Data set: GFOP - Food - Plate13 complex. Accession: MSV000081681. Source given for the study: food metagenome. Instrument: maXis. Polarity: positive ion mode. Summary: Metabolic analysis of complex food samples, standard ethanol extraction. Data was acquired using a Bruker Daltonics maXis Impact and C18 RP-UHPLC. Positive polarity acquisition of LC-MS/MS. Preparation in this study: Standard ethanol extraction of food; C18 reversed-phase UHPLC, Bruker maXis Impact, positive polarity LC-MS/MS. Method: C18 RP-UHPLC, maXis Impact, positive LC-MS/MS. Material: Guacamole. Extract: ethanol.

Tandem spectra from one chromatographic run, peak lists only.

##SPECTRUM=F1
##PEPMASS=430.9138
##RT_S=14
80.9479 : 13.7
138.9057 : 17.9
140.9030 : 6.2
196.8637 : 12.0
198.8612 : 11.3
203.0522 : 8.2
254.8234 : 6.2
267.0444 : 49.4
365.1057 : 100.0
366.1092 : 7.5
//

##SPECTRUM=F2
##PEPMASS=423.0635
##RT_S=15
80.9489 : 2.5
82.9462 : 1.4
185.0397 : 4.5
203.0520 : 17.0
204.0556 : 1.1
267.0432 : 2.2
347.0970 : 1.8
365.1050 : 100.0
366.1079 : 10.8
367.1109 : 2.3
//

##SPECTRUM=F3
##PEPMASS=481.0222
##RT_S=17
185.0400 : 4.1
203.0515 : 10.2
347.0932 : 2.5
365.1050 : 100.0
366.1083 : 14.5
367.1103 : 2.1
//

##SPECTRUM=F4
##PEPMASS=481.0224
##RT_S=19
136.0616 : 5.1
142.9463 : 2.0
185.0417 : 4.2
203.0514 : 10.4
259.0776 : 1.9
305.0981 : 2.1
347.0954 : 3.2
365.1057 : 100.0
366.1069 : 12.9
367.1143 : 1.9
//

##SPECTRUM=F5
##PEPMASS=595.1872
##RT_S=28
127.0386 : 100.0
165.0535 : 8.0
193.0489 : 7.7
225.0758 : 12.5
235.0579 : 11.4
243.0856 : 15.6
253.0706 : 24.5
271.0803 : 57.6
272.0839 : 8.1
289.0900 : 10.6
//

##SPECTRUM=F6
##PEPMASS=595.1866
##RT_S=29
127.0384 : 100.0
128.0426 : 7.5
145.0484 : 4.1
165.0536 : 4.9
225.0751 : 6.8
235.0592 : 8.0
243.0850 : 8.0
253.0702 : 14.4
271.0804 : 28.4
289.0916 : 11.8
//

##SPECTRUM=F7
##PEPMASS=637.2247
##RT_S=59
132.0783 : 1.6
146.0603 : 9.0
159.0890 : 3.4
188.0699 : 100.0
189.0739 : 10.5
205.0960 : 28.2
206.0991 : 4.8
243.0856 : 2.0
253.0702 : 1.6
271.0847 : 3.6
//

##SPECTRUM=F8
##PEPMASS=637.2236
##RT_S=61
146.0580 : 9.7
159.0928 : 6.5
188.0702 : 100.0
189.0728 : 17.0
205.0956 : 35.0
206.0993 : 3.1
343.0956 : 3.3
455.1164 : 9.0
//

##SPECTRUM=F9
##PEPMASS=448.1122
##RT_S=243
135.0430 : 11.6
149.0222 : 100.0
201.0068 : 9.6
219.0189 : 22.7
237.0266 : 22.1
279.0373 : 30.0
297.0632 : 8.6
367.0874 : 20.0
423.0917 : 9.6
448.1076 : 12.4
//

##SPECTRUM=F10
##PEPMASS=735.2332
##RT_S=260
135.0431 : 38.2
149.0233 : 24.2
203.0695 : 82.6
219.0632 : 100.0
231.0641 : 27.7
249.0742 : 32.5
269.1730 : 49.2
488.2058 : 75.5
489.2100 : 20.6
733.2269 : 70.3
//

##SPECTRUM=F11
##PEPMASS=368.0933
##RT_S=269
98.9748 : 10.0
135.0434 : 100.0
136.0466 : 8.1
158.9957 : 12.3
177.0063 : 10.6
185.0117 : 8.8
201.0064 : 6.5
203.0213 : 8.2
219.0172 : 12.6
237.0272 : 13.1
//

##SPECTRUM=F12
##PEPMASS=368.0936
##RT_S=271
98.9753 : 8.1
135.0432 : 100.0
136.0460 : 10.4
158.9963 : 12.5
161.0096 : 6.8
177.0053 : 14.2
185.0108 : 6.3
203.0219 : 8.8
219.0167 : 13.3
237.0271 : 11.6
//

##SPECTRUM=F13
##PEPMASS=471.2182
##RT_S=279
104.1081 : 8.8
184.0719 : 23.2
309.1666 : 4.1
468.2415 : 3.6
471.2195 : 100.0
//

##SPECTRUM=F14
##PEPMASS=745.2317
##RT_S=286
389.1068 : 12.2
745.2328 : 100.0
//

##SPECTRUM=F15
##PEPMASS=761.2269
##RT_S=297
135.0425 : 2.9
136.0469 : 2.1
219.0992 : 1.4
367.0973 : 1.5
389.1007 : 6.7
390.1119 : 1.5
529.1548 : 29.0
530.1528 : 6.4
600.1710 : 1.4
761.2266 : 100.0
//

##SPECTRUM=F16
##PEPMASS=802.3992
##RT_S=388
152.0708 : 21.3
337.2721 : 86.5
338.2782 : 17.4
538.2936 : 15.3
556.3029 : 100.0
557.3067 : 41.2
558.3127 : 8.7
586.3139 : 18.0
604.3224 : 12.4
802.3985 : 10.2
//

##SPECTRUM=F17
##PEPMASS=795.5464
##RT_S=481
133.0849 : 3.8
134.0868 : 1.7
184.0737 : 3.0
593.3572 : 1.6
738.5875 : 1.6
793.4858 : 1.6
795.5445 : 100.0
//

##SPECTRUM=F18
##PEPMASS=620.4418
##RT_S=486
393.9729 : 12.1
413.9773 : 6.7
415.9725 : 7.2
455.9850 : 6.6
475.9952 : 8.3
477.9917 : 19.2
540.0041 : 60.1
541.0097 : 6.6
558.0143 : 20.8
620.4417 : 100.0
//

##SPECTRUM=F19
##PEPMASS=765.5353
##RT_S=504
177.1096 : 3.2
184.0713 : 11.0
185.0738 : 3.2
765.5350 : 100.0
//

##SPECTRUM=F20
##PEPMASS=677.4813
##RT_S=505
133.0869 : 0.8
184.0693 : 1.0
677.4807 : 100.0
//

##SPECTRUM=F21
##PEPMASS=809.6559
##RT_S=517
146.9819 : 6.5
184.0720 : 100.0
185.0762 : 6.7
604.6013 : 2.3
626.5860 : 21.1
627.5876 : 10.3
750.5815 : 26.7
751.5843 : 14.3
752.5860 : 5.4
809.6505 : 18.8
//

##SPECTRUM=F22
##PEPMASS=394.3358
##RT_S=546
82.0661 : 3.1
86.0964 : 7.4
125.0000 : 6.7
184.0722 : 100.0
236.2366 : 20.5
237.2433 : 4.7
250.2508 : 8.5
251.2602 : 2.8
264.2683 : 39.9
265.2708 : 6.4
//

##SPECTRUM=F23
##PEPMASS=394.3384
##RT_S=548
125.0001 : 15.6
184.0345 : 3.3
184.0725 : 100.0
185.0770 : 9.7
236.2363 : 27.1
250.2561 : 6.0
264.2670 : 39.6
265.2759 : 6.3
//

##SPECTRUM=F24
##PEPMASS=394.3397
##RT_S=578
86.0963 : 7.4
124.9992 : 15.2
184.0722 : 100.0
185.0772 : 6.5
236.2377 : 25.4
237.2375 : 4.5
250.2566 : 4.8
264.2687 : 32.7
265.2747 : 5.1
368.3834 : 3.0
//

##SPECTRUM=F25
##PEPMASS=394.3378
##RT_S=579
82.0666 : 2.7
86.0972 : 3.6
124.9988 : 19.4
184.0730 : 100.0
185.0705 : 5.5
236.2367 : 27.9
237.2375 : 5.0
250.2519 : 6.7
264.2674 : 29.5
265.2733 : 10.2
//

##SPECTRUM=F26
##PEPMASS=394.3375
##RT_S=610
86.0957 : 3.8
124.9997 : 12.9
184.0721 : 100.0
236.2367 : 31.5
237.2390 : 4.1
250.2524 : 9.2
264.2676 : 29.8
265.2725 : 4.8
//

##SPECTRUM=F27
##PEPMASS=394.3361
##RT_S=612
86.0966 : 6.0
124.9995 : 14.5
184.0723 : 100.0
185.0771 : 6.1
236.2361 : 34.9
237.2373 : 5.9
250.2537 : 4.3
264.2690 : 28.3
265.2738 : 4.7
340.3526 : 2.2
//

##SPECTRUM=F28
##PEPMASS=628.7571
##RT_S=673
628.0671 : 19.1
628.4158 : 15.5
628.7580 : 71.6
629.0947 : 100.0
//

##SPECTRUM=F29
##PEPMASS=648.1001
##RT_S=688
380.2422 : 7.6
505.3359 : 4.7
591.3694 : 4.8
648.0994 : 100.0
//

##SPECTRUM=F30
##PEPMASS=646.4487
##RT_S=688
409.2688 : 100.0
//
